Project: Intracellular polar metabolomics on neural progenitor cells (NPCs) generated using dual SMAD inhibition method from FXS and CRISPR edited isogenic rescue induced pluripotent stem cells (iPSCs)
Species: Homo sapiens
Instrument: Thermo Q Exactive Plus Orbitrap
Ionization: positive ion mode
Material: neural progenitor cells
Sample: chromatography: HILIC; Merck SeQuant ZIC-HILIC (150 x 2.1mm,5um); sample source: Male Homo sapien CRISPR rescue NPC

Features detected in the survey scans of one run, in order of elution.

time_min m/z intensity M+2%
10.29 196.116 9.4e4 -
10.29 198.124 9.3e4 -
10.29 210.076 8.8e4 -
10.31 162.112 4.3e5 -
10.31 175.144 2.5e5 -
10.31 712.221 1.3e5 -
10.31 830.338 1.0e5 -
10.31 180.113 9.6e4 -
10.31 708.509 7.8e4 -
10.31 161.096 6.7e4 -
10.31 142.106 6.5e4 -
10.34 830.590 2.3e5 -
10.34 204.123 2.2e5 -
10.34 300.983 9.8e4 -
10.34 222.112 7.7e4 -
10.34 207.113 7.3e4 -
10.34 268.127 6.9e4 -
10.34 357.933 6.9e4 -
10.34 259.190 5.4e4 -
10.36 75.057 1.0e5 -
10.36 210.124 9.6e4 -
10.36 324.130 7.8e4 -
10.36 290.145 7.5e4 -
10.36 120.066 7.1e4 -
10.36 103.087 6.4e4 -
10.38 250.093 4.7e5 -
10.38 167.118 2.2e5 -
10.38 197.128 1.4e5 -
10.38 206.081 1.4e5 -
10.38 208.097 1.0e5 -
10.38 222.123 8.6e4 -
10.38 183.132 8.2e4 -
10.38 291.082 8.0e4 -
10.38 252.086 7.9e4 -
10.38 154.097 7.7e4 -
10.38 225.123 7.4e4 -
10.38 277.061 7.1e4 -
10.38 166.134 7.0e4 -
10.38 182.092 6.6e4 -
10.38 244.083 6.0e4 -
10.41 194.129 2.9e5 -
10.41 193.097 1.9e5 -
10.41 332.331 1.8e5 -
10.41 162.102 1.7e5 -
10.41 178.134 1.2e5 -
10.41 336.140 1.0e5 -
10.41 174.102 9.6e4 -
10.41 236.091 9.0e4 -
10.41 149.107 8.1e4 -
10.41 134.045 7.9e4 -
10.41 130.123 7.3e4 -
10.41 114.078 5.9e4 -
10.41 114.128 5.4e4 -
10.43 147.092 1.2e5 -
10.43 178.086 7.5e4 -
10.43 150.112 5.8e4 -
10.46 221.017 7.8e4 -
10.48 142.948 1.0e5 -
10.48 134.118 9.3e4 -
10.50 484.276 1.1e5 -
10.50 118.082 9.7e4 -
10.50 201.972 9.6e4 -
10.50 205.097 8.9e4 -
10.50 241.118 8.3e4 -
10.50 528.149 6.5e4 -
10.50 221.186 5.9e4 -
10.50 146.129 5.9e4 -
10.50 208.108 5.7e4 -
10.50 236.112 5.5e4 -
10.50 250.118 5.2e4 -
10.53 621.568 5.7e5 -
10.53 168.113 7.0e4 -
10.53 167.154 6.9e4 -
10.53 271.128 6.1e4 -
10.53 177.066 4.7e4 -
10.55 828.756 4.4e5 -
10.55 710.793 1.7e5 -
10.55 173.128 1.0e5 -
10.55 136.076 9.7e4 -
10.55 163.079 9.6e4 -
10.55 993.103 8.6e4 -
10.55 94.045 8.4e4 -
10.55 190.086 5.2e4 -
10.57 621.945 9.4e4 -
10.57 224.092 8.2e4 -
10.57 220.925 7.0e4 -
10.57 75.057 6.5e4 -
10.57 219.134 6.1e4 -
10.57 268.080 5.3e4 -
10.57 168.102 5.0e4 -
10.60 993.303 3.0e5 -
10.60 993.905 2.6e5 -
10.60 238.038 1.4e5 -
10.60 994.104 1.2e5 -
10.60 170.129 9.4e4 -
10.60 137.107 6.2e4 -
10.62 710.506 6.8e5 -
10.62 203.175 3.9e5 -
10.62 993.503 3.9e5 -
10.62 192.113 1.6e5 -
